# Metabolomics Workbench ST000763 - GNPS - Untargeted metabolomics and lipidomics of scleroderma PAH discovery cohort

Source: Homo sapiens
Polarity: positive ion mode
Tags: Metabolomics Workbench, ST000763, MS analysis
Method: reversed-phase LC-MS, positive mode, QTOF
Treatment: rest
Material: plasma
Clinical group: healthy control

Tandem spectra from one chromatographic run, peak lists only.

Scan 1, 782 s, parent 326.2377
(88.113, 999)
(89.118, 52)
(102.126, 55)
(107.966, 39)
(117.093, 21)
(165.000, 26)
(180.961, 24)
(181.016, 21)
(183.108, 38)
(206.028, 26)
(223.978, 48)
(225.121, 38)
(225.165, 24)
(239.152, 87)
(241.187, 28)
(243.137, 20)
(265.963, 83)
(265.989, 130)
(266.188, 23)
(266.977, 32)
(266.991, 23)
(284.189, 22)
(291.956, 22)
(308.199, 35)
(309.231, 184)

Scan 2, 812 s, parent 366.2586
(88.113, 685)
(201.046, 103)
(223.106, 21)
(279.093, 999)
(279.181, 22)
(282.180, 22)
(331.251, 35)
(366.264, 223)

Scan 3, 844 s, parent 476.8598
(86.095, 103)
(88.114, 261)
(107.967, 116)
(128.954, 221)
(186.991, 76)
(263.021, 225)
(269.032, 410)
(313.036, 49)
(345.081, 155)
(347.996, 415)
(372.930, 268)
(380.850, 217)
(398.841, 999)
(398.950, 777)
(414.836, 226)
(416.859, 284)
(416.890, 170)
(416.908, 113)
(416.951, 624)
(432.967, 173)
(433.025, 58)
(458.804, 238)
(459.277, 268)
(460.281, 298)

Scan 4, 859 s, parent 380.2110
(60.083, 26)
(84.081, 23)
(88.113, 191)
(102.129, 999)
(195.122, 23)
(201.046, 44)
(259.938, 40)
(279.093, 571)
(293.198, 35)
(297.153, 27)
(319.879, 64)
(345.245, 26)
(363.307, 61)
(380.216, 578)

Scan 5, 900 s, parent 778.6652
(193.016, 28)
(209.011, 22)
(221.048, 171)
(237.043, 35)
(461.292, 70)
(473.328, 266)
(489.323, 35)
(491.339, 31)
(713.574, 32)
(725.607, 98)
(731.578, 36)
(743.620, 976)
(760.656, 23)
(761.631, 126)
(778.656, 999)

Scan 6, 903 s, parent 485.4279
(59.064, 317)
(88.112, 143)
(102.123, 40)
(102.132, 51)
(103.134, 38)
(104.994, 14)
(128.952, 32)
(175.147, 24)
(220.149, 7)
(365.141, 35)
(384.335, 36)
(398.191, 111)
(398.217, 9)
(402.230, 28)
(425.047, 38)
(425.164, 76)
(425.197, 10)
(449.287, 39)
(450.442, 29)
(467.425, 20)
(468.447, 10)
(485.431, 999)

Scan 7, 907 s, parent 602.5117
(88.113, 462)
(217.125, 14)
(441.385, 14)
(498.866, 15)
(602.516, 999)

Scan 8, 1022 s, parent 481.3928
(88.113, 631)
(89.116, 315)
(90.120, 52)
(102.129, 21)
(394.208, 16)
(394.238, 21)
(413.265, 276)
(481.399, 999)

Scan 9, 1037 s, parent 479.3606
(88.113, 999)
(89.117, 233)

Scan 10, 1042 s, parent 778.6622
(193.015, 31)
(221.048, 174)
(237.044, 38)
(461.294, 71)
(473.331, 290)
(489.326, 30)
(491.343, 43)
(701.566, 24)
(713.573, 41)
(725.612, 109)
(731.586, 31)
(743.622, 997)
(760.641, 29)
(761.633, 141)
(778.657, 999)

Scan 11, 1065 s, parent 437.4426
(88.113, 999)
(102.128, 36)
(127.088, 21)
(128.952, 29)
(149.023, 74)
(197.132, 29)
(210.191, 20)
(256.965, 64)
(298.877, 27)
(336.195, 54)
(350.214, 71)
(350.341, 160)
(354.223, 23)
(377.131, 34)
(377.196, 50)
(377.243, 92)
(377.288, 27)
(392.288, 48)
(395.220, 21)
(401.835, 24)
(419.254, 21)
(420.322, 50)
(437.447, 771)

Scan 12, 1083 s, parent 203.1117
(60.053, 31)
(60.085, 26)
(82.999, 896)
(88.112, 28)
(101.009, 733)
(101.951, 74)
(102.090, 107)
(102.130, 86)
(111.005, 70)
(119.018, 43)
(133.105, 46)
(142.975, 24)
(143.019, 216)
(143.035, 93)
(143.055, 999)
(143.078, 26)
(145.061, 36)
(146.100, 48)
(155.082, 37)
(161.061, 34)
(161.078, 42)
(161.104, 27)
(173.105, 184)
(185.041, 54)
(185.078, 90)
(186.118, 54)
(187.122, 250)
(188.129, 55)
(203.110, 383)

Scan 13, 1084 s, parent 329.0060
(59.069, 30)
(80.980, 29)
(88.113, 99)
(98.985, 999)
(102.128, 41)
(162.924, 33)
(174.992, 428)
(176.986, 252)
(183.990, 49)
(227.102, 26)
(228.095, 26)
(242.164, 20)
(242.183, 20)
(250.999, 233)
(252.996, 396)
(268.921, 50)
(270.149, 50)
(285.035, 29)
(312.171, 28)
(329.005, 907)

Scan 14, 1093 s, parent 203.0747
(59.063, 37)
(60.044, 29)
(82.999, 999)
(84.001, 39)
(100.968, 21)
(101.009, 961)
(101.951, 44)
(102.006, 35)
(102.090, 97)
(102.133, 56)
(102.970, 47)
(111.006, 46)
(119.018, 37)
(124.024, 65)
(128.955, 27)
(141.071, 25)
(142.978, 70)
(143.019, 322)
(143.055, 984)
(144.065, 32)
(145.099, 25)
(151.078, 39)
(161.062, 59)
(161.070, 47)
(161.096, 131)
(161.964, 30)
(162.006, 35)
(173.095, 21)
(173.108, 106)
(174.126, 21)
(185.086, 43)
(186.046, 29)
(186.106, 87)
(186.125, 47)
(188.128, 47)
(203.079, 188)
